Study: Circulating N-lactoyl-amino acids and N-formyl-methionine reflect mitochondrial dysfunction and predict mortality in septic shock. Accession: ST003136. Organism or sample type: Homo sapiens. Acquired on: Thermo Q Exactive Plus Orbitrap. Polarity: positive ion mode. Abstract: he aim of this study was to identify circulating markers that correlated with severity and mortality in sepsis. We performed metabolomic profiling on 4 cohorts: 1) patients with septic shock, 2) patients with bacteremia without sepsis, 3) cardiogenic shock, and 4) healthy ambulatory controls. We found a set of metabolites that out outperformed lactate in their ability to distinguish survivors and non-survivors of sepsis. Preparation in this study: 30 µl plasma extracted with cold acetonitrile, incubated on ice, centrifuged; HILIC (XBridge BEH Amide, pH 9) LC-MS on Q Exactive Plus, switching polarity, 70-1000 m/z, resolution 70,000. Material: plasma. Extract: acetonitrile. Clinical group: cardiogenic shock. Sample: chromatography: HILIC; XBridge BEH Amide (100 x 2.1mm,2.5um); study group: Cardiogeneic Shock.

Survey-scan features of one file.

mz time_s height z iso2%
634.784 330 1.9e5 - -
416.855 330 1.8e5 - -
124.923 330 1.6e5 - -
333.097 330 9.9e4 - -
232.966 330 9.2e4 - -
687.889 332 1.2e6 - -
136.933 332 7.8e5 - -
491.935 332 7.2e5 - -
494.945 332 7.1e5 - -
559.874 332 6.7e5 - -
689.888 332 5.6e5 - -
221.933 332 5.4e5 - -
591.910 332 5.4e5 - -
366.912 332 5.4e5 - -
306.889 332 5.3e5 - -
395.955 332 5.2e5 - -
136.930 332 4.2e5 - -
406.864 332 4.0e5 - -
796.775 332 3.9e5 - -
518.874 332 3.5e5 - -
758.839 332 3.4e5 - -
363.901 332 2.8e5 - -
172.973 332 2.7e5 - -
695.785 332 2.6e5 - -
662.861 332 2.6e5 - -
504.841 332 2.6e5 - -
109.917 332 2.5e5 - -
362.856 332 2.4e5 - -
753.828 332 2.4e5 - -
234.937 332 2.3e5 - -
403.853 332 2.1e5 - -
662.817 332 1.9e5 - -
616.851 332 1.8e5 - -
559.854 332 1.7e5 - -
602.818 332 1.6e5 - -
332.927 332 1.5e5 - -
520.872 332 1.4e5 - -
224.943 333 1.2e6 - -
404.866 333 1.1e6 - -
319.910 333 8.7e5 - -
589.912 333 8.1e5 - -
592.922 333 8.0e5 - -
401.856 333 6.2e5 - -
136.949 333 6.2e5 - -
692.898 333 6.1e5 - -
324.918 333 5.5e5 - -
756.838 333 5.2e5 - -
390.947 333 5.2e5 - -
398.965 333 5.2e5 - -
502.843 333 5.2e5 - -
136.886 333 4.7e5 - -
300.989 333 4.6e5 - -
292.971 333 4.5e5 - -
698.797 333 4.5e5 - -
594.920 333 4.0e5 - -
368.926 333 3.9e5 - -
562.863 333 3.8e5 - -
464.887 333 3.4e5 - -
499.833 333 3.2e5 - -
600.819 333 3.1e5 - -
303.879 333 3.0e5 - -
854.815 333 2.4e5 - -
321.909 333 2.1e5 - -
466.904 333 2.0e5 - -
793.762 333 2.0e5 - -
420.897 333 1.9e5 - -
348.957 333 1.8e5 - -
406.846 333 1.8e5 - -
153.003 333 1.5e5 - -
564.862 333 1.4e5 - -
270.950 333 1.3e5 - -
308.887 333 1.3e5 - -
286.957 333 1.2e5 - -
136.917 334 2.3e5 - -
178.865 334 1.4e5 - -
244.902 334 1.3e5 - -
176.796 334 1.2e5 - -
308.984 335 1.2e6 - -
138.920 335 9.2e5 - -
209.987 335 8.5e5 - -
208.048 335 8.0e5 - -
213.006 335 7.3e5 - -
276.850 335 6.8e5 - -
234.930 335 5.8e5 - -
178.880 335 5.1e5 - -
136.959 335 4.6e5 - -
441.958 335 4.1e5 - -
136.995 335 3.7e5 - -
294.880 335 3.7e5 - -
176.865 335 2.3e5 - -
114.893 335 2.0e5 - -
670.716 335 1.8e5 - -
234.958 335 1.5e5 - -
176.901 335 1.2e5 - -
180.878 335 1.2e5 - -
86.909 335 9.7e4 - -
76.076 336 1.2e6 - -
177.879 336 8.6e5 - -
176.884 336 5.4e5 - -
176.882 336 4.1e5 - -
227.949 336 4.0e5 - -
632.760 336 3.3e5 - -
510.741 336 2.1e5 - -
241.095 336 2.1e5 - -
251.019 336 1.8e5 - -
768.694 336 1.8e5 - -
534.785 336 1.7e5 - -
634.760 336 1.5e5 - -
669.740 336 1.3e5 - -
574.740 336 9.7e4 - -
396.022 337 9.6e5 - -
503.056 337 8.3e5 - -
116.030 337 6.7e5 - -
309.100 337 6.2e5 - -
412.764 337 4.6e5 - -
493.999 337 4.3e5 - -
474.765 337 3.1e5 - -
300.043 337 2.6e5 - -
572.741 337 2.1e5 - -
414.762 337 1.9e5 - -
434.830 337 1.6e5 - -
574.720 337 1.2e5 - -
314.787 338 1.1e6 - -
232.842 338 1.0e6 - -
276.832 338 7.9e5 - -
178.951 338 6.7e5 - -
376.788 338 6.5e5 - -
175.108 338 5.5e5 - -
118.061 338 5.4e5 - -
210.122 338 5.0e5 - -
316.785 338 4.8e5 - -
234.840 338 3.2e5 - -
213.064 338 3.0e5 - -
201.066 338 2.7e5 - -
414.744 338 2.6e5 - -
278.830 338 2.6e5 - -
476.744 338 2.5e5 - -
378.786 338 2.4e5 - -
276.928 338 2.3e5 - -
152.037 338 2.2e5 - -
205.085 338 1.7e5 - -
338.832 338 1.7e5 - -
96.934 338 1.2e5 - -
438.788 338 1.0e5 - -
233.933 340 7.6e5 - -
197.975 340 6.1e5 - -
293.954 340 3.8e5 - -
162.181 340 2.4e5 - -
370.754 340 1.6e5 - -
638.700 340 1.4e5 - -
578.698 340 1.3e5 - -
478.742 340 1.1e5 - -
229.118 340 9.8e4 - -
416.742 340 8.7e4 - -
144.066 340 8.0e4 - -
74.060 341 1.0e6 - -
222.941 341 7.5e5 - -
246.237 341 4.9e5 - -
111.148 341 3.9e5 - -
237.181 341 3.8e5 - -
576.700 341 2.3e5 - -
333.889 341 2.3e5 - -
172.166 342 1.0e6 - -
163.110 342 8.0e5 - -
355.012 342 5.6e5 - -
102.091 342 5.2e5 - -
103.039 342 3.4e5 - -
392.968 342 2.6e5 - -
84.044 342 1.8e5 - -
172.397 342 1.2e5 - -
104.071 342 8.6e4 - -
146.081 342 6.6e4 - -
83.060 343 1.1e6 - -
265.112 343 9.3e5 - -
180.003 343 7.0e5 - -
118.123 343 1.5e5 - -
135.977 344 1.2e6 - -
98.058 344 8.0e5 - -
192.074 344 3.7e5 - -
257.144 346 1.0e6 - -
471.977 346 9.7e5 - -
553.980 346 9.5e5 - -
636.946 346 9.1e5 - -
125.021 346 8.2e5 - -
546.956 346 8.0e5 - -
291.128 346 7.9e5 - -
122.964 346 7.2e5 - -
628.959 346 7.0e5 - -
473.984 346 6.6e5 - -
301.035 346 5.9e5 - -
282.071 346 5.9e5 - -
718.948 346 5.5e5 - -
298.026 346 4.7e5 - -
694.988 347 1.1e6 1 -
391.980 347 1.0e6 - -
694.024 347 9.3e5 - -
534.975 347 9.1e5 - -
555.987 347 8.2e5 - -
172.980 347 6.7e5 - -
186.984 347 6.4e5 - -
